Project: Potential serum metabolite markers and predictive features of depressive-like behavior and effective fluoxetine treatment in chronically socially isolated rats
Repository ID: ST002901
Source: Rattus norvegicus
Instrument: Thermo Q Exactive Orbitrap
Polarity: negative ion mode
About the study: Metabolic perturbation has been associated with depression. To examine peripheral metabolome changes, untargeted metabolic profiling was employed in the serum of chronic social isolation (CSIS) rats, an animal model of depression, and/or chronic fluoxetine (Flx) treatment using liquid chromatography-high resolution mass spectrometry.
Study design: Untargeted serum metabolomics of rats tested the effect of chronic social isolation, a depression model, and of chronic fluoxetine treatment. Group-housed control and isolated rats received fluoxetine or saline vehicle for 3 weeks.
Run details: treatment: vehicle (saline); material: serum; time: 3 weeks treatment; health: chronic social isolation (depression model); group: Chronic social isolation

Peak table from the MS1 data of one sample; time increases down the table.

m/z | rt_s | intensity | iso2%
89.047 | 472 | 1.2e5 | -
308.078 | 472 | 1.1e5 | -
257.078 | 472 | 9.4e4 | -
207.995 | 472 | 5.2e4 | -
151.062 | 475 | 5.1e5 | -
197.067 | 475 | 4.8e5 | -
89.028 | 475 | 4.0e5 | -
262.129 | 475 | 2.0e5 | -
170.998 | 475 | 1.9e5 | -
365.135 | 475 | 1.7e5 | -
144.104 | 475 | 1.5e5 | -
188.094 | 475 | 1.4e5 | -
73.030 | 475 | 1.1e5 | -
73.971 | 475 | 8.3e4 | -
193.036 | 475 | 5.9e4 | -
160.898 | 475 | 5.1e4 | -
138.031 | 475 | 3.9e4 | -
138.021 | 475 | 3.3e4 | -
126.021 | 475 | 2.5e4 | -
89.022 | 479 | 4.3e5 | -
526.294 | 479 | 3.9e5 | -
528.309 | 479 | 2.6e5 | -
178.816 | 479 | 2.6e5 | -
504.309 | 479 | 2.2e5 | -
506.325 | 479 | 1.9e5 | -
106.982 | 479 | 1.9e5 | -
176.818 | 479 | 1.7e5 | -
71.014 | 479 | 1.6e5 | -
180.814 | 479 | 1.1e5 | -
125.992 | 479 | 1.1e5 | -
305.055 | 479 | 1.0e5 | -
178.881 | 479 | 1.0e5 | -
155.875 | 479 | 8.4e4 | -
94.982 | 479 | 6.3e4 | -
162.983 | 479 | 5.5e4 | -
122.977 | 479 | 5.3e4 | -
162.895 | 479 | 5.0e4 | -
204.125 | 479 | 3.4e4 | -
180.880 | 479 | 2.7e4 | -
140.036 | 479 | 2.5e4 | -
115.022 | 479 | 2.5e4 | -
303.233 | 479 | 1.9e4 | -
161.023 | 479 | 1.6e4 | -
373.092 | 479 | 1.4e4 | -
77.016 | 479 | 1.3e4 | -
69.009 | 479 | 1.2e4 | -
231.932 | 482 | 2.8e5 | -
75.009 | 482 | 2.5e5 | -
310.114 | 482 | 2.3e5 | -
220.083 | 482 | 2.0e5 | -
494.325 | 482 | 1.9e5 | -
239.077 | 482 | 1.3e5 | -
89.003 | 482 | 1.2e5 | -
230.997 | 482 | 9.8e4 | -
643.289 | 482 | 9.6e4 | -
645.305 | 482 | 4.8e4 | -
285.083 | 482 | 3.4e4 | -
232.932 | 482 | 3.3e4 | -
240.979 | 482 | 3.0e4 | -
142.052 | 482 | 3.0e4 | -
268.997 | 482 | 2.6e4 | -
137.037 | 482 | 2.3e4 | -
265.148 | 482 | 2.3e4 | -
118.017 | 482 | 2.2e4 | -
188.934 | 482 | 1.7e4 | -
156.068 | 482 | 1.5e4 | -
205.036 | 482 | 1.5e4 | -
68.014 | 482 | 1.4e4 | -
194.083 | 482 | 1.4e4 | -
595.289 | 485 | 4.8e5 | -
132.869 | 485 | 3.0e5 | -
258.056 | 485 | 1.7e5 | -
304.013 | 485 | 1.6e5 | -
134.866 | 485 | 1.6e5 | -
255.233 | 485 | 8.1e4 | -
136.864 | 485 | 7.9e4 | -
265.093 | 485 | 7.3e4 | -
160.041 | 485 | 6.6e4 | -
167.003 | 485 | 5.4e4 | -
187.943 | 485 | 4.4e4 | -
157.015 | 485 | 3.1e4 | -
110.026 | 485 | 2.5e4 | -
138.861 | 485 | 2.1e4 | -
82.030 | 485 | 1.8e4 | -
215.033 | 489 | 3.8e5 | -
242.052 | 489 | 2.3e5 | -
71.014 | 489 | 1.6e5 | -
217.030 | 489 | 1.3e5 | -
516.273 | 489 | 9.0e4 | -
313.093 | 489 | 6.4e4 | -
157.873 | 489 | 5.5e4 | -
199.073 | 489 | 2.9e4 | -
115.922 | 489 | 1.7e4 | -
361.150 | 489 | 1.6e4 | -
129.060 | 489 | 1.4e4 | -
89.035 | 492 | 6.5e4 | -
157.052 | 492 | 1.3e4 | -
195.052 | 496 | 1.1e5 | -
89.048 | 496 | 8.3e4 | -
838.597 | 496 | 4.4e4 | -
144.960 | 496 | 2.6e4 | -
100.935 | 496 | 2.3e4 | -
842.589 | 496 | 2.1e4 | -
144.925 | 496 | 1.3e4 | -
147.031 | 499 | 2.8e5 | -
870.587 | 499 | 1.2e5 | -
812.581 | 499 | 7.4e4 | -
171.948 | 499 | 6.2e4 | -
868.569 | 499 | 4.1e4 | -
800.545 | 502 | 2.2e5 | -
816.576 | 502 | 1.9e5 | -
244.109 | 502 | 1.6e5 | -
89.002 | 502 | 7.6e4 | -
60.476 | 502 | 5.9e4 | -
238.130 | 506 | 4.5e5 | -
184.075 | 506 | 2.7e5 | -
147.046 | 506 | 2.7e5 | -
788.546 | 506 | 2.4e5 | -
776.545 | 506 | 2.4e5 | -
255.072 | 506 | 2.3e5 | -
310.002 | 506 | 2.1e5 | -
522.284 | 506 | 2.1e5 | -
274.003 | 506 | 1.7e5 | -
842.555 | 506 | 1.4e5 | -
238.039 | 506 | 1.4e5 | -
524.299 | 506 | 1.1e5 | -
844.569 | 506 | 1.0e5 | -
89.016 | 506 | 6.5e4 | -
792.533 | 506 | 6.0e4 | -
324.072 | 506 | 4.6e4 | -
191.057 | 506 | 2.4e4 | -
60.476 | 506 | 1.0e4 | -
520.268 | 509 | 3.6e5 | -
233.078 | 509 | 2.4e5 | -
846.587 | 509 | 1.8e5 | -
791.601 | 509 | 7.9e4 | -
817.539 | 509 | 2.7e4 | -
248.114 | 512 | 2.9e5 | -
144.104 | 512 | 2.7e5 | -
188.094 | 512 | 2.1e5 | -
858.551 | 512 | 1.7e5 | -
329.109 | 512 | 1.1e5 | -
193.036 | 512 | 6.1e4 | -
886.582 | 512 | 5.6e4 | -
92.035 | 516 | 5.0e5 | -
329.092 | 516 | 4.4e5 | -
285.082 | 516 | 3.6e5 | -
126.937 | 516 | 3.5e5 | -
245.043 | 516 | 3.1e5 | -
132.869 | 516 | 3.1e5 | -
239.077 | 516 | 3.0e5 | -
310.151 | 516 | 2.9e5 | -
157.099 | 516 | 1.7e5 | -
144.047 | 516 | 1.7e5 | -
134.866 | 516 | 1.4e5 | -
335.073 | 516 | 1.4e5 | -
272.062 | 516 | 1.2e5 | -
182.997 | 516 | 1.2e5 | -
220.083 | 516 | 1.2e5 | -
560.263 | 516 | 1.2e5 | -
874.545 | 516 | 1.1e5 | -
342.957 | 516 | 9.5e4 | -
345.104 | 516 | 9.2e4 | -
247.040 | 516 | 8.7e4 | -
340.960 | 516 | 7.0e4 | -
308.996 | 516 | 6.4e4 | -
131.011 | 516 | 6.4e4 | -
162.895 | 516 | 6.0e4 | -
178.881 | 516 | 5.7e4 | -
292.140 | 516 | 5.3e4 | -
221.067 | 516 | 5.2e4 | -
262.129 | 516 | 4.7e4 | -
120.040 | 516 | 4.5e4 | -
433.236 | 516 | 3.3e4 | -
157.873 | 516 | 3.2e4 | -
172.026 | 516 | 2.9e4 | -
294.179 | 516 | 2.8e4 | -
271.092 | 516 | 2.0e4 | -
132.076 | 516 | 1.8e4 | -
102.021 | 516 | 1.3e4 | -
140.011 | 519 | 5.2e5 | -
195.011 | 519 | 3.4e5 | -
117.021 | 519 | 2.6e5 | -
116.908 | 519 | 1.5e5 | -
116.930 | 519 | 9.7e4 | -
135.972 | 519 | 3.1e4 | -
265.148 | 519 | 2.7e4 | -
103.005 | 519 | 2.6e4 | -
78.986 | 519 | 2.4e4 | -
173.083 | 519 | 2.4e4 | -
75.009 | 522 | 4.2e5 | -
89.047 | 522 | 1.1e5 | -
157.089 | 522 | 1.1e5 | -
263.063 | 522 | 1.0e5 | -
278.107 | 522 | 9.3e4 | -
160.898 | 522 | 5.2e4 | -
135.026 | 522 | 4.9e4 | -
83.025 | 522 | 4.8e4 | -
235.926 | 522 | 3.5e4 | -
240.979 | 522 | 3.4e4 | -
890.540 | 522 | 2.9e4 | -
88.005 | 522 | 2.4e4 | -
92.035 | 525 | 4.9e5 | -
315.093 | 525 | 4.2e5 | -
231.932 | 525 | 2.8e5 | -
86.000 | 525 | 2.3e5 | -
190.929 | 525 | 2.0e5 | -
117.057 | 525 | 1.8e5 | -
146.940 | 525 | 1.0e5 | -
306.999 | 525 | 6.7e4 | -
457.236 | 525 | 5.8e4 | -
293.049 | 525 | 4.3e4 | -
93.010 | 525 | 3.8e4 | -
159.067 | 525 | 3.8e4 | -
100.935 | 525 | 2.4e4 | -
194.083 | 525 | 2.3e4 | -
124.009 | 525 | 2.0e4 | -
100.005 | 525 | 1.9e4 | -
855.660 | 529 | 4.3e5 | -
276.017 | 529 | 3.6e5 | -
299.098 | 529 | 1.4e5 | -
361.107 | 529 | 1.4e5 | -
293.176 | 529 | 1.1e5 | -
120.902 | 529 | 7.4e4 | -
267.072 | 529 | 7.1e4 | -
309.119 | 529 | 5.0e4 | -
99.010 | 529 | 3.9e4 | -
92.975 | 529 | 3.1e4 | -
189.932 | 529 | 2.7e4 | -
112.017 | 529 | 2.7e4 | -
125.026 | 529 | 2.6e4 | -
127.016 | 529 | 2.4e4 | -
829.645 | 532 | 1.8e5 | -
137.106 | 532 | 1.6e5 | -
831.660 | 532 | 1.5e5 | -
223.040 | 532 | 7.4e4 | -
845.676 | 532 | 7.0e4 | -
803.629 | 532 | 6.8e4 | -
140.987 | 532 | 5.0e4 | -
775.597 | 535 | 1.7e5 | -
791.594 | 535 | 9.4e4 | -
121.031 | 535 | 7.0e4 | -
192.930 | 535 | 3.2e4 | -
300.039 | 539 | 3.3e5 | -
733.551 | 539 | 3.3e5 | -
271.070 | 539 | 2.6e5 | -
415.220 | 539 | 8.4e4 | -
143.072 | 539 | 4.5e4 | -
126.021 | 539 | 2.2e4 | -
146.047 | 542 | 4.1e4 | -
596.394 | 545 | 5.1e5 | -
632.358 | 545 | 3.7e5 | -
132.869 | 545 | 2.0e5 | -
283.264 | 545 | 9.1e4 | -
62.704 | 545 | 6.9e4 | -
185.119 | 545 | 2.7e4 | -
506.325 | 549 | 5.4e5 | -
266.088 | 549 | 4.6e5 | -
610.372 | 549 | 2.5e5 | -
748.425 | 549 | 2.1e5 | -
62.928 | 549 | 1.1e5 | -
233.155 | 549 | 3.7e4 | -
227.078 | 552 | 5.4e5 | -
256.059 | 552 | 4.6e5 | -
62.817 | 552 | 3.9e5 | -
608.357 | 552 | 3.7e5 | -
562.316 | 552 | 2.7e5 | -
744.394 | 552 | 1.6e5 | -
258.056 | 552 | 1.2e5 | -
60.262 | 552 | 6.4e4 | -
124.009 | 555 | 4.5e5 | -
720.394 | 555 | 3.9e5 | -
154.059 | 555 | 3.6e5 | -
544.317 | 555 | 3.0e5 | -
255.233 | 555 | 2.6e5 | -
135.086 | 555 | 1.9e5 | -
546.314 | 555 | 1.1e5 | -
89.035 | 555 | 6.2e4 | -
518.282 | 558 | 5.4e5 | -
604.325 | 558 | 4.8e5 | -
466.294 | 558 | 2.9e5 | -
231.932 | 558 | 2.8e5 | -
136.034 | 558 | 2.2e5 | -
478.294 | 558 | 2.0e5 | -
734.364 | 558 | 1.4e5 | -
187.110 | 558 | 1.3e5 | -
158.047 | 558 | 9.0e4 | -
144.068 | 558 | 5.3e4 | -
578.302 | 562 | 5.3e5 | 38
125.874 | 562 | 5.2e5 | -
173.010 | 562 | 2.0e5 | -
83.025 | 562 | 7.2e4 | -
92.008 | 562 | 6.2e4 | -
151.041 | 562 | 5.5e4 | -
313.056 | 565 | 4.5e5 | -
341.894 | 565 | 4.2e5 | -
339.897 | 565 | 4.2e5 | -
259.816 | 565 | 4.2e5 | -
127.871 | 565 | 3.4e5 | -
303.921 | 565 | 3.2e5 | -
378.241 | 565 | 3.1e5 | -
205.840 | 565 | 2.3e5 | -
213.890 | 565 | 2.3e5 | -
207.838 | 565 | 2.1e5 | -
326.124 | 565 | 1.9e5 | -
230.997 | 565 | 1.7e5 | -
164.073 | 565 | 1.6e5 | -
136.864 | 565 | 1.4e5 | -
66.010 | 565 | 9.6e4 | -
155.875 | 565 | 6.7e4 | -
602.302 | 565 | 4.6e4 | -
70.946 | 568 | 5.0e5 | -
305.918 | 568 | 2.0e5 | -
330.114 | 568 | 9.5e4 | -
362.101 | 568 | 7.9e4 | -
89.028 | 572 | 4.0e5 | -
285.061 | 572 | 2.8e5 | -
89.029 | 572 | 1.5e5 | -
203.800 | 572 | 1.5e5 | -
215.053 | 575 | 4.2e5 | -
215.000 | 575 | 4.1e5 | -
215.057 | 575 | 3.5e5 | -
717.109 | 575 | 2.1e5 | -
215.060 | 575 | 1.8e5 | -
527.049 | 575 | 1.5e5 | -
89.048 | 575 | 1.1e5 | -
71.012 | 575 | 7.1e4 | -
700.171 | 575 | 6.7e4 | -
292.140 | 578 | 5.4e5 | -
497.076 | 578 | 5.3e5 | -
289.069 | 578 | 5.2e5 | -
85.030 | 578 | 4.9e5 | -
217.016 | 578 | 4.8e5 | -
91.030 | 578 | 3.6e5 | -
217.117 | 578 | 2.5e5 | -
328.117 | 578 | 2.5e5 | -
125.026 | 578 | 2.1e5 | -
216.946 | 578 | 2.1e5 | -
217.065 | 578 | 1.9e5 | -
95.015 | 578 | 1.8e5 | -
152.987 | 578 | 1.8e5 | -
378.036 | 578 | 1.3e5 | -
83.014 | 578 | 9.6e4 | -
315.093 | 578 | 9.5e4 | -
165.041 | 581 | 5.0e5 | -
321.039 | 581 | 4.0e5 | -
248.034 | 581 | 3.3e5 | -
246.991 | 581 | 3.1e5 | -
200.806 | 581 | 3.1e5 | -
376.039 | 581 | 2.9e5 | -
323.036 | 581 | 2.7e5 | -
535.049 | 581 | 2.4e5 | -
374.042 | 581 | 2.4e5 | -
537.046 | 581 | 2.3e5 | -
268.036 | 581 | 2.1e5 | -
539.042 | 581 | 2.0e5 | -
295.106 | 581 | 1.8e5 | -
202.109 | 581 | 1.1e5 | -
533.051 | 581 | 1.1e5 | -
590.049 | 581 | 1.0e5 | -
89.016 | 581 | 6.7e4 | -
94.926 | 584 | 4.2e5 | -
411.123 | 584 | 4.0e5 | -
482.045 | 584 | 2.0e5 | -
257.819 | 587 | 5.3e5 | -
192.052 | 587 | 2.4e5 | -
554.019 | 587 | 1.5e5 | -
421.512 | 587 | 9.6e4 | -
221.843 | 587 | 7.8e4 | -
245.114 | 591 | 3.6e5 | -
597.494 | 591 | 2.0e5 | -
487.494 | 591 | 1.1e5 | -
434.490 | 591 | 8.5e4 | -
835.011 | 591 | 6.9e4 | -
257.055 | 594 | 3.0e5 | -
695.332 | 594 | 2.0e5 | -
598.493 | 594 | 1.8e5 | -
838.007 | 594 | 1.7e5 | -
435.488 | 594 | 1.4e5 | -
355.984 | 597 | 5.3e5 | -
463.987 | 597 | 3.1e5 | -
327.486 | 597 | 2.9e5 | -
622.997 | 597 | 2.5e5 | -
489.490 | 597 | 2.4e5 | -
461.990 | 597 | 2.4e5 | -
353.987 | 597 | 2.3e5 | -
436.487 | 597 | 1.8e5 | -
621.998 | 597 | 1.7e5 | -
625.994 | 597 | 1.4e5 | -
302.981 | 597 | 1.4e5 | -
570.991 | 597 | 1.4e5 | -
499.656 | 597 | 1.4e5 | -
332.479 | 597 | 1.4e5 | -
594.498 | 597 | 1.3e5 | -
696.662 | 597 | 1.3e5 | -
498.990 | 597 | 1.3e5 | -
384.483 | 597 | 1.2e5 | -
146.968 | 597 | 1.1e5 | -
492.486 | 597 | 1.0e5 | -
178.950 | 597 | 1.0e5 | -
